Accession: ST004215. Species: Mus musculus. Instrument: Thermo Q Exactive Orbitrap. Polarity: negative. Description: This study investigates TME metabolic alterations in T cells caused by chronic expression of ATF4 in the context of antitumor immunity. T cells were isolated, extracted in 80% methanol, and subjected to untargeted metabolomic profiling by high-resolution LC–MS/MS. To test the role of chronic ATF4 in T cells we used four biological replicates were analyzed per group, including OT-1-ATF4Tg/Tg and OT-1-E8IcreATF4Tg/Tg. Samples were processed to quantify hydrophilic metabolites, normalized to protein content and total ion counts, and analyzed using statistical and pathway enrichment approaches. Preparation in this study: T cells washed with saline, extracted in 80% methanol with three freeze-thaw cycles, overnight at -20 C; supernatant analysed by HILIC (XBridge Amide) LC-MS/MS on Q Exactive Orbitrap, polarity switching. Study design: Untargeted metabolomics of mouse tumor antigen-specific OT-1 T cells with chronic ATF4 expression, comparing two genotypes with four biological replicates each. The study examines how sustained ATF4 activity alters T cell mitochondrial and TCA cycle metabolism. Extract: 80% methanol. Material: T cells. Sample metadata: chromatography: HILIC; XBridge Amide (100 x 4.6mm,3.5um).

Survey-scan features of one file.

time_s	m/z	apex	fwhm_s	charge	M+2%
293	181.0983	2.3e4	43	-	-
295	129.9312	1.2e5	23	-	-
295	130.2426	1.1e5	16	-	-
295	188.9491	5.7e4	7	-	-
295	115.9401	4.1e4	26	-	-
295	116.2028	4.1e4	40	-	-
295	120.8894	3.4e4	16	-	-
295	151.0876	2.5e4	94	-	-
295	243.0806	2.4e4	64	-	-
295	128.0545	2.1e4	19	-	-
297	88.9364	9.9e4	14	-	-
297	135.9710	2.9e4	99	-	-
297	150.0196	2.4e4	52	-	-
299	84.0094	7.4e4	21	-	-
299	134.9434	5.5e4	128	-	-
299	212.9791	2.9e4	33	-	-
299	187.0613	2.0e4	24	-	-
299	166.0622	2.0e4	54	-	-
299	146.9967	1.9e4	19	-	-
300	118.0411	2.4e4	85	-	-
300	139.9756	2.0e4	64	-	-
302	130.1279	7.8e4	14	-	-
302	165.0782	3.8e4	40	-	-
302	130.0987	3.8e4	17	-	-
302	217.1192	2.7e4	59	-	-
302	217.1081	1.9e4	29	-	-
302	238.1196	1.9e4	12	-	-
302	184.1342	1.7e4	12	-	-
302	148.0517	1.6e4	22	-	-
304	259.1085	3.0e5	59	1	-
304	127.0513	2.9e5	283	-	-
304	130.0828	1.9e5	54	-	-
304	130.1037	4.5e4	24	-	-
304	185.1546	3.4e4	108	-	-
304	134.0359	2.9e4	139	-	-
304	185.0567	2.5e4	123	-	-
304	818.5956	2.4e4	10	-	-
304	163.0513	2.4e4	73	-	-
304	147.0200	2.3e4	69	-	-
304	274.1194	2.1e4	90	-	-
304	211.0917	1.9e4	10	-	-
305	118.0298	2.4e4	80	-	-
305	838.5664	1.9e4	21	-	-
307	106.0409	1.4e5	10	-	-
307	198.1135	1.9e4	19	-	-
307	232.0824	1.8e4	28	-	-
307	195.1138	1.7e4	14	-	-
309	293.1755	3.9e4	69	-	-
309	233.0930	2.0e4	45	-	-
309	210.9313	1.8e4	7	-	-
311	156.9974	3.4e4	59	-	-
311	228.0431	2.8e4	64	-	-
311	122.9758	2.2e4	35	-	-
311	243.1599	1.8e4	26	-	-
312	85.0298	1.6e5	47	-	-
312	207.0886	3.5e4	142	-	-
312	267.0904	2.6e4	54	-	-
312	191.1076	2.4e4	102	-	-
312	885.5550	2.2e4	33	-	-
312	227.0824	2.1e4	73	-	-
312	249.1353	2.0e4	33	-	-
312	130.0726	2.0e4	19	-	-
312	311.2957	1.8e4	14	-	-
314	267.2326	3.0e4	45	-	-
314	142.0146	1.7e4	12	-	-
314	125.0437	1.6e4	17	-	-
316	115.9417	2.2e4	9	-	-
316	282.2515	1.8e4	9	-	-
318	788.5496	5.2e4	31	1	-
318	196.8427	4.4e4	69	-	-
318	194.9059	2.5e4	47	-	-
318	175.0011	2.1e4	61	-	-
318	119.0314	1.7e4	9	-	-
319	203.0924	2.3e5	61	-	-
319	143.0713	1.7e5	162	-	-
319	176.0387	1.2e5	62	-	-
319	87.0454	1.2e5	47	-	-
319	168.0666	1.0e5	40	-	-
319	416.0222	9.8e4	113	-	-
319	166.0509	5.1e4	36	-	-
319	158.9117	5.1e4	87	-	-
319	160.9114	4.3e4	99	-	-
319	285.1260	3.8e4	31	-	-
319	266.1607	3.6e4	42	-	-
319	123.9020	3.1e4	85	-	-
319	198.8397	3.0e4	73	-	-
319	184.0382	2.3e4	26	-	-
319	190.0179	2.2e4	22	-	-
319	760.5192	1.9e4	10	-	-
321	248.9731	8.1e4	121	-	-
323	141.0226	2.3e4	21	-	-
324	165.0192	2.2e4	29	-	-
324	242.1159	1.7e4	26	-	-
326	315.2539	1.8e4	24	-	-
326	141.0921	1.8e4	23	-	-
326	195.1388	1.7e4	26	-	-
326	97.0293	1.7e4	16	-	-
328	89.0023	6.5e4	12	-	-
328	184.9857	4.2e4	33	-	-
328	119.0391	2.8e4	26	-	-
328	160.9413	2.7e4	33	-	-
328	158.1267	1.8e4	23	-	-
330	115.0593	3.7e4	192	-	-
330	233.0930	1.9e4	16	-	-
330	142.0258	1.8e4	14	-	-
331	130.0823	1.8e5	43	-	-
331	89.0219	1.5e5	38	-	-
331	169.0118	4.6e4	31	-	-
331	156.9841	2.9e4	29	-	-
331	144.9674	2.6e4	29	-	-
331	136.0515	1.9e4	9	-	-
331	162.0309	1.8e4	28	-	-
333	88.0123	5.5e4	47	-	-
333	89.0151	3.7e4	47	-	-
333	143.0826	3.3e4	135	-	-
333	170.0571	2.8e4	135	-	-
333	295.8075	2.6e4	12	-	-
333	166.0145	2.3e4	47	-	-
333	217.1193	2.0e4	19	-	-
333	311.2953	2.0e4	14	-	-
333	146.0611	1.9e4	33	-	-
333	223.1086	1.9e4	28	-	-
333	126.9360	1.7e4	28	-	-
333	119.0253	1.6e4	38	-	-
333	279.1350	1.6e4	14	-	-
335	130.0701	5.0e4	69	-	-
335	78.9861	3.3e4	202	-	-
335	204.0431	2.8e4	29	-	-
335	75.0282	2.6e4	56	-	-
335	254.2207	2.3e4	12	-	-
335	164.0787	1.6e4	24	-	-
337	115.0149	2.9e4	132	-	-
337	159.0775	1.8e4	26	-	-
337	131.0543	1.8e4	28	-	-
338	197.8078	2.3e5	21	-	-
338	195.8108	1.6e5	16	-	-
338	199.8049	1.2e5	16	-	-
338	152.0465	3.3e4	171	-	-
338	271.2275	2.1e4	54	-	-
338	181.0983	2.0e4	31	-	-
340	132.8678	2.3e4	71	-	-
340	195.1138	1.8e4	24	-	-
340	201.8020	1.8e4	14	-	-
342	102.0308	2.7e4	35	-	-
342	138.0672	2.0e4	21	-	-
344	94.9807	3.3e4	138	-	-
344	243.1599	3.1e4	38	-	-
344	62.0213	2.7e4	157	-	-
344	129.0519	2.1e4	10	-	-
344	137.0436	1.9e4	56	-	-
345	106.0410	1.1e5	9	-	-
345	126.0309	1.8e4	42	-	-
347	116.0772	3.0e4	144	-	-
347	199.1339	2.8e4	108	-	-
347	124.0513	2.5e4	14	-	-
347	78.0351	2.1e4	28	-	-
347	190.1085	2.0e4	19	-	-
347	139.0037	1.6e4	10	-	-
349	108.0454	5.4e4	276	-	-
349	130.1039	4.7e4	61	-	-
349	130.0716	2.6e4	19	-	-
349	92.0256	2.2e4	61	-	-
349	179.0462	2.1e4	38	-	-
349	232.0825	1.8e4	29	-	-
349	116.0859	1.7e4	23	-	-
351	116.0682	6.1e4	42	-	-
351	233.1544	2.5e4	139	-	-
351	169.9916	2.2e4	28	-	-
351	138.0277	2.2e4	71	-	-
351	129.0749	2.0e4	21	-	-
351	139.0400	1.9e4	19	-	-
351	233.0931	1.6e4	14	-	-
352	181.0505	9.4e4	33	-	-
352	130.1268	8.5e4	26	-	-
352	158.0612	2.4e4	33	-	-
352	197.0567	2.4e4	76	-	-
352	228.2048	2.3e4	31	-	-
354	190.0544	3.2e5	33	-	-
354	99.0086	1.3e5	28	-	-
354	127.0013	8.0e4	142	-	-
354	158.9391	6.9e4	16	-	-
354	129.9330	5.8e4	10	-	-
354	238.9938	5.5e4	104	-	-
354	254.9676	4.6e4	24	-	-
354	141.0113	3.5e4	120	-	-
354	130.0983	3.0e4	54	-	-
354	228.0642	2.6e4	116	-	-
354	174.0230	2.6e4	24	-	-
354	172.9578	2.4e4	43	-	-
354	241.1807	2.4e4	47	-	-
354	150.0196	2.2e4	19	-	-
354	184.1342	1.9e4	35	-	-
354	319.1302	1.8e4	10	-	-
356	239.0771	3.1e4	152	-	-
356	119.0305	2.9e4	147	-	-
356	142.0410	2.7e4	73	-	-
356	73.9707	2.2e4	50	-	-
356	173.0932	1.9e4	12	-	-
356	243.0806	1.9e4	10	-	-
356	132.0666	1.8e4	19	-	-
357	89.0438	3.1e4	102	-	-
357	274.1194	2.6e4	19	-	-
357	128.0401	2.4e4	21	-	-
357	132.0382	2.1e4	24	-	-
357	61.0203	2.0e4	47	-	-
357	124.0512	1.8e4	9	-	-
361	217.0029	3.0e5	35	-	-
361	124.0016	4.7e4	264	-	-
361	132.8678	4.5e4	10	-	-
361	196.0286	4.1e4	17	-	-
361	158.9949	3.7e4	142	-	-
361	118.0759	2.7e4	140	-	-
361	201.1131	2.5e4	50	-	-
361	134.0611	2.4e4	19	-	-
361	295.8073	2.2e4	16	-	-
361	118.0590	2.0e4	29	-	-
363	201.0254	2.7e5	40	1	15
363	166.0179	2.6e5	16	-	-
363	71.0139	2.3e5	17	-	-
363	116.0674	7.2e4	80	-	-
363	116.0683	6.5e4	31	-	-
363	156.9976	3.9e4	21	-	-
363	184.0102	2.2e4	23	-	-
363	198.8398	1.9e4	9	-	-
363	192.0501	1.7e4	12	-	-
364	89.0220	1.5e5	31	-	-
364	99.0087	9.7e4	23	-	-
364	156.1030	2.7e4	56	-	-
364	130.0733	2.5e4	16	-	-
364	129.0523	2.1e4	16	-	-
364	282.2519	2.0e4	24	-	-
364	111.0451	2.0e4	28	-	-
366	130.2430	1.5e5	49	-	-
366	143.0212	3.7e4	85	-	-
366	267.2326	2.1e4	23	-	-
366	218.0063	2.0e4	21	-	-
368	136.8916	2.4e5	19	-	-
368	130.0821	1.9e5	31	-	-
368	192.0335	1.7e5	10	-	-
368	214.0276	1.6e5	14	-	-
368	173.0042	9.6e4	16	-	-
368	130.1282	7.8e4	17	-	-
368	135.8947	7.4e4	21	-	-
368	170.8332	6.7e4	10	-	-
368	216.0246	4.7e4	12	-	-
368	168.8363	4.5e4	7	-	-
368	132.9000	4.1e4	14	-	-
368	226.9964	3.6e4	10	-	-
368	130.0763	3.5e4	24	-	-
368	172.8302	3.1e4	23	-	-
368	60.0199	2.7e4	16	-	-
368	190.0179	2.5e4	40	-	-
368	195.0873	2.2e4	35	-	-
368	124.0506	2.2e4	16	-	-
368	129.2095	2.2e4	30	-	-
368	119.9470	2.0e4	16	-	-
368	229.1191	1.9e4	17	-	-
370	132.9463	1.7e5	121	-	-
370	194.9059	4.1e4	16	-	-
370	175.0011	3.3e4	14	-	-
370	116.1053	2.6e4	23	-	-
370	258.7640	2.6e4	10	-	-
370	222.9680	2.4e4	9	-	-
371	130.0827	1.9e5	30	-	-
371	255.8220	1.2e5	9	-	-
371	89.0021	8.4e4	35	-	-
371	220.9709	7.4e4	12	-	-
371	186.1136	7.2e4	57	-	-
371	201.8020	6.6e4	10	-	-
371	182.8343	5.5e4	9	-	-
371	184.8316	5.3e4	10	-	-
371	190.0720	3.7e4	99	-	-
371	259.8161	3.7e4	7	-	-
371	157.9082	3.5e4	9	-	-
371	252.9414	2.3e4	23	-	-
371	137.8918	2.2e4	36	-	-
373	199.8049	2.8e5	14	-	-
373	130.8891	2.5e5	26	-	-
373	208.9345	1.9e5	9	-	-
373	210.9313	7.2e4	10	-	-
373	146.0281	3.6e4	23	-	-
373	150.0396	3.1e4	42	-	-
373	153.8685	2.4e4	10	-	-
373	134.8835	1.8e4	17	-	-
375	160.8420	3.2e5	7	-	-
375	162.8391	3.1e5	7	-	-
375	116.9724	1.8e5	73	-	-
375	257.8190	1.1e5	7	-	-
375	132.8864	1.1e5	23	-	-
375	164.8360	8.7e4	12	-	-
375	118.9694	4.8e4	38	-	-
375	330.9191	3.7e4	9	-	-
375	154.9338	3.4e4	47	-	-
375	148.8638	3.3e4	21	-	-
375	130.0996	2.4e4	30	-	-
378	94.9905	3.6e5	9	-	-
378	130.0511	3.1e5	36	-	-
378	126.9980	5.1e4	5	-	-
378	90.0308	1.8e4	12	-	-
380	116.0434	2.6e4	92	-	-
382	89.0478	7.5e4	9	-	-
382	89.9960	2.8e4	9	-	-
382	116.1061	2.2e4	14	-	-
384	144.8696	8.7e4	41	-	-
384	162.0231	3.3e4	35	-	-
384	200.9314	2.5e4	19	-	-
385	216.9053	4.7e4	38	-	-
385	198.9544	3.3e4	31	-	-
385	78.0351	1.6e4	10	-	-
387	89.0219	1.5e5	45	-	-
387	129.0606	2.6e4	24	-	-
390	443.9900	3.2e4	16	-	-
390	218.9023	2.3e4	14	-	-
392	76.0122	2.6e4	62	-	-
394	840.0077	3.1e4	17	-	-
394	152.0474	2.3e4	26	-	-
394	242.1396	2.1e4	22	-	-
396	339.9474	3.8e4	26	-	-
396	446.6531	3.6e4	12	-	-
396	837.3484	3.5e4	17	-	-
396	146.8757	2.8e4	35	-	-
396	493.4845	2.6e4	14	-	-
397	464.9865	2.0e5	21	1	33
397	384.4827	9.4e4	15	-	-
397	410.9846	9.3e4	15	-	-
397	381.4874	8.1e4	19	-	-
397	435.4892	8.0e4	19	-	-
397	302.9811	7.6e4	21	-	-
397	496.9929	7.2e4	15	-	-
397	149.0245	7.1e4	50	-	-
397	695.3365	6.9e4	15	-	-
397	428.3199	6.9e4	15	-	-
397	200.0479	6.3e4	24	-	-
397	326.4873	5.4e4	17	-	-
397	300.9842	5.1e4	9	-	-
397	429.6511	4.4e4	14	-	-
397	150.0311	4.3e4	38	-	-
397	551.3266	4.0e4	17	-	-
397	304.9779	3.8e4	17	-	-
397	302.0661	3.5e4	31	-	-
397	692.6739	3.4e4	21	-	-
397	359.9783	3.2e4	17	-	-
397	214.1446	3.2e4	31	-	-
397	214.9083	3.1e4	38	-	-
397	439.4835	2.9e4	7	-	-
397	156.0433	2.8e4	42	-	-
397	802.6767	2.8e4	9	-	-
397	515.3278	2.8e4	14	-	-
397	307.9736	2.6e4	21	-	-
397	340.9464	2.0e4	17	-	-
397	542.4934	2.0e4	9	-	-
399	328.4842	4.0e5	19	-	-
399	330.4812	3.9e5	19	-	-
399	248.9792	3.8e5	19	-	-
399	301.9825	3.5e5	21	-	-
399	356.9830	3.5e5	17	-	-
399	355.9843	3.0e5	17	-	-
399	354.9859	3.0e5	17	-	-
399	250.9763	2.4e5	19	-	-
399	331.4799	2.3e5	17	-	-
399	327.4857	2.2e5	19	-	-
399	128.0302	2.1e5	15	-	-
399	199.9702	2.1e5	21	-	-
399	498.9897	2.0e5	15	-	-
399	357.9815	2.0e5	15	-	-
399	184.0382	1.9e5	31	-	-
399	409.9859	1.8e5	19	-	-
399	407.9889	1.6e5	15	-	-
399	460.9922	1.6e5	17	-	-
399	498.3246	1.4e5	15	-	-
399	461.9903	1.4e5	14	-	-
399	80.9751	1.3e5	28	-	-
399	490.4891	1.3e5	15	-	-
399	499.6555	1.2e5	19	-	-
399	305.9766	1.1e5	19	-	-
399	408.9876	1.1e5	15	-	-
399	383.4846	1.1e5	14	-	-
399	358.9799	1.1e5	21	-	-
399	426.9877	9.7e4	12	-	-
399	694.6705	9.5e4	9	-	-
399	437.4861	8.2e4	17	-	-
399	491.4877	7.5e4	19	-	-
399	252.9733	7.4e4	17	-	-
399	146.9670	7.2e4	21	-	-
399	110.9854	6.9e4	24	-	-
399	427.6539	6.5e4	19	-	-
399	434.4903	6.5e4	9	-	-
399	445.9869	6.2e4	17	-	-
399	172.0615	6.1e4	86	-	-
399	444.6552	5.7e4	19	-	-
399	166.0591	5.5e4	50	-	-
399	352.9890	5.2e4	19	-	-
399	487.4932	5.1e4	10	-	-
399	838.0138	5.1e4	12	-	-
399	176.9526	5.0e4	22	-	-
399	551.9922	5.0e4	10	-	-
399	426.3221	4.6e4	14	-	-
399	380.4887	4.5e4	21	-	-
399	445.3213	4.4e4	14	-	-
399	180.0433	4.4e4	14	-	-
